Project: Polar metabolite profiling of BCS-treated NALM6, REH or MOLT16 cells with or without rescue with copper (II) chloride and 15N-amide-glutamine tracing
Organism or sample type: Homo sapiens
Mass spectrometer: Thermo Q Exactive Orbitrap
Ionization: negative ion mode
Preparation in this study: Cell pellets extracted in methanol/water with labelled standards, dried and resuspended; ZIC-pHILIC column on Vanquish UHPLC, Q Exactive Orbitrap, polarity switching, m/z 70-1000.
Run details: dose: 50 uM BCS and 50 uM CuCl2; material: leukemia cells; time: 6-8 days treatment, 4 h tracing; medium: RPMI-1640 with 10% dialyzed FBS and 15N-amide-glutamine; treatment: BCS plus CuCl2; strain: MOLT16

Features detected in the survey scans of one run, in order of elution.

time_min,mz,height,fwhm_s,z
19.14,349.390,1.8e5,12,-
19.14,646.788,1.5e5,26,-
19.14,897.705,2.2e6,22,-
19.14,526.829,1.5e6,22,1
19.14,754.083,1.2e6,22,-
19.14,719.263,1.1e6,26,2
19.14,970.683,1.0e6,20,-
19.14,739.260,8.5e5,20,-
19.14,246.899,8.1e5,26,-
19.14,614.802,7.7e5,19,-
19.14,792.242,7.5e5,22,-
19.14,91.640,5.9e5,25,-
19.14,845.224,5.5e5,16,2
19.14,878.210,5.1e5,14,2
19.14,760.754,3.9e5,17,-
19.14,454.352,3.4e5,21,2
19.14,790.073,3.3e5,14,-
19.14,401.081,2.9e5,15,-
19.14,161.953,2.8e5,9,-
19.14,150.964,2.8e5,29,-
19.14,91.638,2.3e5,30,-
19.14,100.219,2.2e5,25,-
19.14,498.820,2.0e5,14,-
19.14,73.728,1.8e5,26,-
19.14,586.819,1.8e5,7,-
19.14,83.726,1.8e5,23,-
19.14,388.888,1.7e5,10,-
19.14,655.291,1.5e5,17,-
19.16,683.440,9.2e5,19,-
19.16,580.313,5.6e5,19,2
19.16,648.119,1.9e5,20,-
19.16,697.106,1.6e5,13,-
19.17,908.707,1.8e6,25,-
19.17,480.854,1.4e6,22,-
19.17,484.851,1.2e6,25,-
19.17,983.673,1.1e6,23,-
19.17,269.928,1.0e6,26,-
19.17,860.047,1.0e6,30,-
19.17,767.414,9.8e5,23,-
19.17,864.719,9.6e5,20,-
19.17,772.246,7.1e5,25,-
19.17,825.228,6.8e5,16,-
19.17,696.772,6.2e5,13,-
19.17,932.696,4.3e5,26,-
19.17,522.864,4.2e5,18,-
19.17,248.896,3.1e5,14,-
19.17,896.038,2.6e5,9,-
19.17,481.888,2.6e5,23,-
19.17,458.828,2.5e5,20,-
19.17,951.188,2.4e5,16,-
19.17,449.862,2.4e5,22,-
19.17,438.866,2.3e5,17,-
19.17,85.752,1.8e5,13,-
19.17,204.914,1.8e5,6,-
19.17,489.854,1.6e5,14,-
19.17,628.829,1.5e5,4,-
19.19,547.829,8.4e5,22,-
19.19,400.652,2.3e5,10,-
19.19,82.975,1.7e6,16,-
19.19,686.278,1.1e6,16,2
19.19,613.299,1.1e6,19,-
19.19,560.317,8.5e5,19,2
19.19,654.789,7.1e5,17,-
19.19,134.975,7.0e5,35,-
19.19,162.972,4.0e5,7,-
19.19,468.856,3.4e5,19,-
19.19,168.963,3.3e5,33,-
19.19,420.865,2.7e5,14,-
19.19,590.816,2.7e5,12,-
19.19,82.087,2.2e5,6,-
19.19,70.313,2.0e5,17,-
19.19,394.853,1.8e5,25,-
19.19,70.312,1.8e5,12,-
19.19,417.862,1.6e5,23,-
19.19,474.847,1.5e5,4,-
19.19,364.880,1.5e5,5,-
19.21,692.783,3.1e5,16,-
19.21,653.796,2.5e5,24,-
19.21,440.893,2.1e5,22,-
19.21,440.886,2.0e5,13,-
19.21,375.870,1.6e5,17,-
19.22,789.404,1.3e6,28,-
19.22,508.836,7.1e5,25,-
19.22,400.890,5.7e5,18,-
19.22,944.021,4.9e5,36,-
19.22,931.192,4.8e5,19,2
19.22,294.918,4.6e5,25,-
19.22,228.948,4.5e5,7,-
19.22,866.718,3.1e5,13,-
19.22,673.795,1.9e5,17,-
19.22,478.858,1.9e5,25,-
19.22,354.893,1.4e5,4,-
19.23,335.398,3.0e5,19,-
19.24,295.406,1.1e6,22,-
19.24,256.927,9.4e5,28,-
19.24,162.953,8.6e5,6,-
19.24,895.369,8.0e5,44,-
19.24,167.962,6.2e5,32,-
19.24,124.973,4.9e5,38,-
19.24,165.975,3.5e5,20,-
